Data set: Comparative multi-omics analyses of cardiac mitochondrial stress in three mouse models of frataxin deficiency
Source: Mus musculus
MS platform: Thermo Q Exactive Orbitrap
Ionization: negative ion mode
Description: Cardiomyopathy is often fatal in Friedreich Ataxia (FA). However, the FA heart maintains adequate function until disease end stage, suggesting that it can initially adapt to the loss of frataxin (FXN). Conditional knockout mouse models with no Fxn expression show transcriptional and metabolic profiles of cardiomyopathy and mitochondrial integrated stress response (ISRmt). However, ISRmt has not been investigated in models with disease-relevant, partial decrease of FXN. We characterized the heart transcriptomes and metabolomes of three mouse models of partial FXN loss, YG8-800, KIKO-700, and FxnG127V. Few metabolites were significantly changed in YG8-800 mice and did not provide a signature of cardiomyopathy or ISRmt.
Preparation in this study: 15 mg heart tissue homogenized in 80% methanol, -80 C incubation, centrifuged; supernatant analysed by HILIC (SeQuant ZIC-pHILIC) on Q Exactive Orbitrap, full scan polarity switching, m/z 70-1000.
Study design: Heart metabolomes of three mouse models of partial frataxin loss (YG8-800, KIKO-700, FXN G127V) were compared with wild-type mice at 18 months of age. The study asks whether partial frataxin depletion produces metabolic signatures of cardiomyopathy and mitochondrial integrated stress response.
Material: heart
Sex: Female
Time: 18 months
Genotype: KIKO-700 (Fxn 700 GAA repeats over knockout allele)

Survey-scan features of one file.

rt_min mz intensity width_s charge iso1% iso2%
6.57 124.015 1.5e4 53 - - -
6.59 441.017 3.3e4 21 - - -
6.59 256.996 3.1e4 25 - - -
6.59 204.066 2.1e4 25 - - -
6.59 119.039 1.6e4 83 - - -
6.59 523.021 1.6e4 14 - - -
6.59 128.018 1.3e4 10 - - -
6.61 283.028 1.4e5 27 1 15 15
6.61 381.009 6.3e4 19 - - -
6.61 365.031 5.6e4 19 - - -
6.61 226.083 3.4e4 13 - - -
6.61 274.962 3.1e4 25 - - -
6.61 246.981 2.8e4 23 - - -
6.61 463.012 2.4e4 21 - - -
6.61 286.104 2.2e4 12 - - -
6.61 263.012 2.0e4 18 - - -
6.61 447.034 1.9e4 19 - - -
6.61 236.992 1.8e4 80 - - -
6.61 300.009 1.5e4 23 - - -
6.61 178.973 1.3e4 10 - - -
6.61 343.037 1.3e4 19 - - -
6.63 99.006 9.7e4 96 - - -
6.63 143.991 7.7e4 37 - - -
6.63 181.009 4.8e4 28 - - -
6.63 456.995 2.0e4 19 - - -
6.63 204.971 1.8e4 18 - - -
6.63 356.965 1.7e4 17 - - -
6.63 340.987 1.6e4 5 - - -
6.63 286.003 1.3e4 19 - - -
6.63 199.097 1.3e4 5 - - -
6.63 281.249 1.2e4 18 - - -
6.66 149.988 6.0e4 69 - - -
6.66 109.000 3.5e4 18 - - -
6.66 252.109 2.4e4 14 - - -
6.66 228.064 2.0e4 17 - - -
6.66 145.025 1.2e4 12 - - -
6.68 229.048 3.9e4 16 - - -
6.68 258.984 2.2e4 19 - - -
6.68 301.980 2.1e4 19 - - -
6.68 338.998 2.0e4 18 - - -
6.68 128.031 1.7e4 36 - - -
6.68 218.999 1.5e4 14 - - -
6.68 150.948 1.4e4 14 - - -
6.72 125.900 2.1e4 45 - - -
6.72 108.974 1.6e4 140 - - -
6.72 141.012 1.6e4 12 - - -
6.72 213.186 1.4e4 27 - - -
6.72 170.082 1.4e4 44 - - -
6.74 109.001 3.6e4 26 - - -
6.74 164.994 2.4e4 103 - - -
6.74 164.064 2.1e4 5 - - -
6.74 222.030 1.9e4 13 - - -
6.74 451.090 1.6e4 18 - - -
6.76 132.982 4.2e4 80 - - -
6.76 193.072 3.5e4 16 - - -
6.76 404.064 2.7e4 12 - - -
6.79 170.833 3.2e4 26 - - -
6.79 217.014 1.6e4 60 - - -
6.79 150.003 1.5e4 17 - - -
6.79 112.056 1.5e4 16 - - -
6.79 151.021 1.3e4 14 - - -
6.81 246.075 8.4e4 15 - - -
6.81 306.083 4.9e4 13 - - -
6.81 322.061 4.6e4 12 - - -
6.81 109.008 3.6e4 120 - - -
6.81 388.086 2.6e4 10 - - -
6.81 128.040 2.3e4 87 - - -
6.81 177.048 1.9e4 24 - - -
6.81 160.025 1.7e4 26 - - -
6.81 152.012 1.5e4 45 - - -
6.81 389.291 1.3e4 15 - - -
6.83 254.015 4.2e4 17 - - -
6.85 103.004 5.8e4 17 - - -
6.85 249.049 4.8e4 14 - - -
6.85 97.029 1.6e4 154 - - -
6.85 117.075 1.4e4 36 - - -
6.87 101.981 1.9e4 31 - - -
6.87 200.056 1.5e4 12 - - -
6.87 183.077 1.4e4 18 - - -
6.89 153.056 1.7e4 49 - - -
6.89 242.007 1.6e4 15 - - -
6.89 302.135 1.4e4 9 - - -
6.91 163.018 4.9e4 11 - - -
6.91 201.088 3.9e4 11 - - -
6.93 486.144 1.3e4 11 - - -
6.93 293.176 1.3e4 32 - - -
6.93 125.044 1.2e4 19 - - -
6.96 404.141 2.4e4 14 - - -
6.96 142.996 2.1e4 25 - - -
6.96 186.077 1.7e4 18 - - -
6.96 360.097 1.7e4 10 - - -
6.96 171.041 1.7e4 96 - - -
6.96 257.089 1.6e4 9 - - -
6.96 136.007 1.5e4 8 - - -
6.96 277.144 1.4e4 33 - - -
6.98 169.098 9.1e4 14 - - -
6.98 213.124 5.7e4 15 - - -
6.98 130.082 5.0e4 9 - - -
6.98 420.119 3.7e4 15 - - -
6.98 465.245 2.4e4 10 - - -
6.98 130.081 2.0e4 10 - - -
6.98 136.015 1.9e4 151 - - -
6.98 190.036 1.9e4 18 - - -
6.98 199.049 1.8e4 10 - - -
6.98 187.061 1.6e4 29 - - -
6.98 167.021 1.5e4 36 - - -
6.98 197.045 1.5e4 28 - - -
6.98 206.046 1.5e4 51 - - -
6.98 88.012 1.4e4 37 - - -
6.98 175.061 1.3e4 16 - - -
6.98 269.212 1.3e4 32 - - -
6.98 183.066 1.2e4 17 - - -
7.00 218.140 1.1e5 14 - - -
7.00 344.132 7.5e4 16 1 17 -
7.00 325.107 5.5e4 11 - - -
7.00 130.091 4.3e4 14 - - -
7.00 272.099 4.0e4 13 - - -
7.00 547.248 2.4e4 10 - - -
7.00 134.074 2.1e4 13 - - -
7.00 215.065 2.0e4 10 - - -
7.00 284.111 1.9e4 11 - - -
7.00 670.340 1.8e4 9 - - -
7.00 192.103 1.6e4 49 - - -
7.00 175.025 1.5e4 55 - - -
7.00 188.046 1.2e4 18 - - -
7.00 171.077 1.2e4 8 - - -
7.02 212.090 1.0e5 13 - - -
7.02 137.986 5.9e4 18 - - -
7.02 288.076 4.9e4 11 - - -
7.02 139.051 4.2e4 148 - - -
7.02 668.360 2.7e4 9 - - -
7.02 188.093 2.1e4 13 - - -
7.02 154.037 2.0e4 31 - - -
7.02 94.981 1.8e4 142 - - -
7.02 218.999 1.3e4 13 - - -
7.04 184.098 7.9e4 9 - - -
7.04 110.976 6.9e4 19 - - -
7.04 160.061 5.5e4 14 - - -
7.04 112.015 5.3e4 303 - - -
7.04 109.001 4.0e4 18 - - -
7.04 189.034 2.7e4 10 - - -
7.04 128.031 2.5e4 19 - - -
7.04 137.010 2.3e4 97 - - -
7.04 119.031 2.0e4 40 - - -
7.04 177.034 1.9e4 90 - - -
7.04 320.087 1.9e4 16 - - -
7.04 220.119 1.6e4 8 - - -
7.04 154.993 1.3e4 17 - - -
7.04 141.067 1.3e4 16 - - -
7.04 151.008 1.2e4 9 - - -
7.04 151.021 1.2e4 8 - - -
7.06 180.033 1.1e5 10 - - -
7.06 131.084 2.8e4 15 - - -
7.06 469.100 2.6e4 19 - - -
7.06 177.048 1.8e4 8 - - -
7.06 486.641 1.6e4 29 - - -
7.06 151.008 1.5e4 59 - - -
7.06 183.041 1.4e4 10 - - -
7.06 191.010 1.4e4 29 - - -
7.06 370.079 1.3e4 10 - - -
7.08 125.900 1.7e4 20 - - -
7.08 83.014 1.6e4 9 - - -
7.08 152.071 1.3e4 66 - - -
7.08 97.041 1.3e4 28 - - -
7.10 552.192 4.3e4 9 - - -
7.10 109.000 3.3e4 45 - - -
7.10 214.015 2.0e4 14 - - -
7.10 216.088 1.6e4 11 - - -
7.10 307.104 1.5e4 5 - - -
7.12 470.189 8.2e4 10 - - -
7.12 189.040 1.3e4 10 - - -
7.14 176.093 9.5e4 15 - - -
7.14 162.077 1.7e4 79 - - -
7.14 195.041 1.6e4 166 - - -
7.14 145.041 1.6e4 103 - - -
7.14 417.322 1.5e4 10 - - -
7.16 738.269 2.1e4 6 - - -
7.16 250.145 1.3e4 26 - - -
7.18 144.981 1.6e4 60 - - -
7.21 176.056 2.2e4 28 - - -
7.21 617.144 1.9e4 14 - - -
7.21 191.035 1.8e4 110 - - -
7.21 204.030 1.6e4 43 - - -
7.21 191.010 1.5e4 9 - - -
7.23 425.063 1.1e5 17 - - -
7.23 268.070 1.0e5 17 - - -
7.23 300.106 9.4e4 15 - - -
7.23 409.085 6.5e4 19 1 29 -
7.23 508.166 6.0e4 14 1 25 -
7.23 303.081 5.1e4 17 - - -
7.23 331.073 3.2e4 16 - - -
7.23 219.101 2.6e4 12 - - -
7.23 365.050 2.2e4 21 - - -
7.23 96.987 1.9e4 146 - - -
7.23 300.094 1.9e4 10 - - -
7.23 107.025 1.9e4 131 - - -
7.23 384.152 1.8e4 10 - - -
7.23 232.046 1.4e4 71 - - -
7.23 140.072 1.4e4 59 - - -
7.25 146.082 5.5e4 14 - - -
7.25 633.121 3.9e4 15 - - -
7.25 825.216 3.5e4 10 - - -
7.25 571.130 3.2e4 10 - - -
7.25 598.150 2.3e4 11 - - -
7.25 754.264 2.1e4 7 - - -
7.25 175.051 1.9e4 147 - - -
7.25 119.025 1.8e4 101 - - -
7.25 792.210 1.3e4 5 - - -
7.27 267.085 5.5e4 14 - - -
7.27 803.234 3.6e4 11 - - -
7.27 376.092 2.9e4 14 - - -
7.27 267.093 2.7e4 12 - - -
7.27 276.062 2.6e4 14 - - -
7.27 185.118 2.1e4 157 - - -
7.27 267.050 1.8e4 9 - - -
7.27 201.113 1.6e4 18 - - -
7.27 144.038 1.3e4 7 - - -
7.29 305.047 7.9e4 17 - - -
7.29 459.618 2.5e4 45 - - -
7.29 318.028 2.0e4 11 - - -
7.29 177.048 1.8e4 12 - - -
7.29 103.004 1.7e4 36 - - -
7.29 429.051 1.5e4 34 - - -
7.29 112.056 1.4e4 63 - - -
7.29 217.014 1.3e4 15 - - -
7.31 352.051 8.0e4 17 - - -
7.31 325.032 6.2e4 20 - - -
7.31 431.079 6.1e4 23 - - -
7.31 410.130 4.8e4 12 - - -
7.31 639.139 3.4e4 15 - - -
7.31 514.215 2.7e4 11 - - -
7.31 847.197 2.5e4 12 - - -
7.31 491.088 2.2e4 20 - - -
7.31 353.031 2.0e4 7 - - -
7.31 128.040 2.0e4 42 - - -
7.31 426.066 1.9e4 12 - - -
7.31 389.290 1.7e4 16 - - -
7.31 149.045 1.7e4 22 - - -
7.31 185.057 1.4e4 19 - - -
7.31 166.993 1.4e4 16 - - -
7.31 589.068 1.3e4 10 - - -
7.31 241.035 1.2e4 14 - - -
7.33 302.065 1.1e5 9 - - -
7.33 351.035 6.2e4 10 - - -
7.33 392.120 5.6e4 14 - - -
7.33 304.062 3.7e4 10 - - -
7.33 327.029 2.1e4 17 - - -
7.33 715.124 1.8e4 11 - - -
7.33 191.078 1.7e4 14 - - -
7.33 202.145 1.6e4 9 - - -
7.33 246.134 1.6e4 11 - - -
7.33 125.047 1.2e4 11 - - -
7.35 306.156 1.0e5 15 1 18 -
7.35 176.046 4.7e4 30 - - -
7.35 507.065 3.6e4 21 - - -
7.35 137.010 1.7e4 40 - - -
7.35 132.038 1.5e4 53 - - -
7.37 84.951 7.1e4 22 - - -
7.37 149.989 4.2e4 39 - - -
7.37 109.008 2.8e4 48 - - -
7.37 130.092 2.6e4 17 - - -
7.37 188.897 2.1e4 13 - - -
7.37 177.047 1.8e4 32 - - -
7.37 205.025 1.5e4 14 - - -
7.39 147.066 3.6e4 15 - - -
7.39 161.010 2.2e4 154 - - -
7.39 234.033 2.0e4 91 - - -
7.39 139.023 1.8e4 152 - - -
7.39 131.054 1.7e4 54 - - -
7.39 141.022 1.7e4 13 - - -
7.39 132.092 1.6e4 9 - - -
7.39 125.900 1.6e4 26 - - -
7.39 131.084 1.6e4 14 - - -
7.39 190.894 1.3e4 9 - - -
7.39 186.041 1.3e4 36 - - -
7.41 178.977 1.4e5 5 - - -
7.41 132.030 8.8e4 5 - - -
7.41 133.014 8.0e4 6 - - -
7.41 162.982 6.5e4 12 - - -
7.41 130.082 2.9e4 8 - - -
7.41 163.999 1.8e4 42 - - -
7.41 171.041 1.8e4 36 - - -
7.41 244.985 1.7e4 35 - - -
7.41 218.999 1.7e4 28 - - -
7.43 130.082 2.4e4 14 - - -
7.43 288.076 2.3e4 14 - - -
7.46 167.932 1.4e5 17 - - -
7.46 212.090 3.8e4 14 - - -
7.46 276.978 3.6e4 17 - - -
7.46 256.971 3.3e4 17 - - -
7.46 272.099 2.6e4 15 - - -
7.46 177.088 2.1e4 17 - - -
7.46 177.048 1.9e4 38 - - -
7.46 140.913 1.5e4 8 - - -
7.46 188.046 1.4e4 9 - - -
7.46 277.144 1.4e4 25 - - -
7.48 274.981 9.2e4 18 - - -
7.48 169.929 4.3e4 19 - - -
7.48 153.067 1.6e4 40 - - -
7.48 181.072 1.4e4 12 - - -
7.48 177.034 1.3e4 22 - - -
7.48 147.946 1.3e4 9 - - -
7.50 142.998 9.5e4 13 - - -
7.50 181.009 3.2e4 35 - - -
7.50 125.044 1.6e4 12 - - -
7.50 137.967 1.3e4 8 - - -
7.54 365.031 6.8e4 36 - - -
7.54 374.992 5.4e4 33 - - -
7.54 441.018 5.4e4 30 - - -
7.54 456.995 3.1e4 28 - - -
7.54 141.011 2.4e4 143 - - -
7.54 338.998 1.8e4 31 - - -
7.54 286.003 1.6e4 27 - - -
7.54 179.014 1.5e4 16 - - -
7.56 359.015 8.0e4 33 - - -
7.56 343.037 2.6e4 16 - - -
7.56 234.976 2.0e4 47 - - -
7.56 101.981 1.3e4 14 - - -
7.59 127.001 6.3e4 94 - - -
7.59 132.982 4.3e4 38 - - -
7.59 256.996 3.0e4 33 - - -
7.59 246.981 2.5e4 35 - - -
7.59 236.992 2.1e4 45 - - -
7.59 157.025 1.5e4 23 - - -
7.59 109.009 1.4e4 13 - - -
7.61 216.087 2.5e4 35 - - -
7.61 125.900 1.6e4 17 - - -
7.61 292.140 1.4e4 13 - - -
7.61 92.928 1.3e4 8 - - -
7.63 381.009 8.1e4 43 - - -
7.63 463.012 3.1e4 42 - - -
7.63 197.057 1.3e4 15 - - -
7.65 360.016 1.9e4 27 - - -
7.65 123.028 1.8e4 55 - - -
7.65 340.987 1.4e4 12 - - -
7.67 102.028 1.9e4 158 - - -
7.69 181.050 1.3e5 15 - - -
7.69 523.020 2.5e4 18 - - -
7.69 118.041 2.0e4 149 - - -
7.69 170.833 1.6e4 44 - - -
7.69 288.120 1.4e4 10 - - -
7.72 285.086 7.1e4 17 - - -
7.72 245.051 5.2e4 14 - - -
7.72 163.025 3.3e4 100 - - -
7.72 194.955 3.0e4 42 - - -
7.72 343.032 2.7e4 12 - - -
7.72 285.026 2.4e4 31 - - -
7.72 103.035 2.2e4 12 - - -
7.72 443.075 2.2e4 13 - - -
7.72 155.010 2.1e4 145 - - -
7.72 345.094 2.0e4 14 - - -
7.72 261.041 1.8e4 12 - - -
7.72 327.055 1.6e4 10 - - -
7.72 119.025 1.5e4 17 - - -
7.72 217.014 1.5e4 23 - - -
7.74 261.029 8.1e4 14 - - -
7.74 361.072 2.5e4 15 - - -
7.74 192.088 2.5e4 13 - - -
7.74 209.067 2.4e4 17 - - -
7.74 119.039 1.9e4 70 - - -
7.74 367.089 1.9e4 12 - - -
7.74 263.013 1.8e4 26 - - -
7.74 186.041 1.4e4 26 - - -
7.74 128.018 1.3e4 15 - - -
7.76 196.028 1.2e5 13 - - -
7.76 302.099 9.3e4 15 - - -
7.76 278.055 4.6e4 17 - - -
7.76 215.073 3.3e4 8 - - -
7.76 250.145 1.6e4 36 - - -
7.76 146.013 1.6e4 27 - - -
7.76 269.212 1.4e4 27 - - -
7.76 427.097 1.4e4 9 - - -
7.76 137.967 1.3e4 13 - - -
7.76 141.067 1.2e4 19 - - -
7.76 324.081 1.2e4 9 - - -
7.78 190.036 8.1e4 66 - - -
7.78 255.019 6.2e4 24 1 30 -
7.78 292.031 3.6e4 28 - - -
7.78 226.057 3.5e4 15 - - -
7.78 221.025 2.9e4 97 - - -
7.78 267.109 2.2e4 10 - - -
7.78 282.119 2.1e4 13 - - -
7.78 200.020 2.0e4 37 - - -
7.78 283.078 1.4e4 10 - - -
7.78 138.002 1.4e4 53 - - -
7.78 160.999 1.3e4 10 - - -
7.80 191.020 1.1e5 32 - - -
7.80 114.030 2.1e4 177 - - -
7.80 119.031 1.3e4 35 - - -
7.80 153.056 1.2e4 10 - - -
7.82 260.072 6.2e4 14 - - -
7.82 290.055 4.3e4 12 - - -
7.82 312.112 1.5e4 9 - - -
7.82 145.062 1.5e4 10 - - -
7.84 228.000 7.0e4 23 - - -
7.84 228.009 5.1e4 38 - - -
7.84 233.022 3.1e4 13 - - -
7.84 388.036 2.5e4 10 - - -
7.84 372.058 2.2e4 14 - - -
7.84 165.077 1.9e4 9 - - -
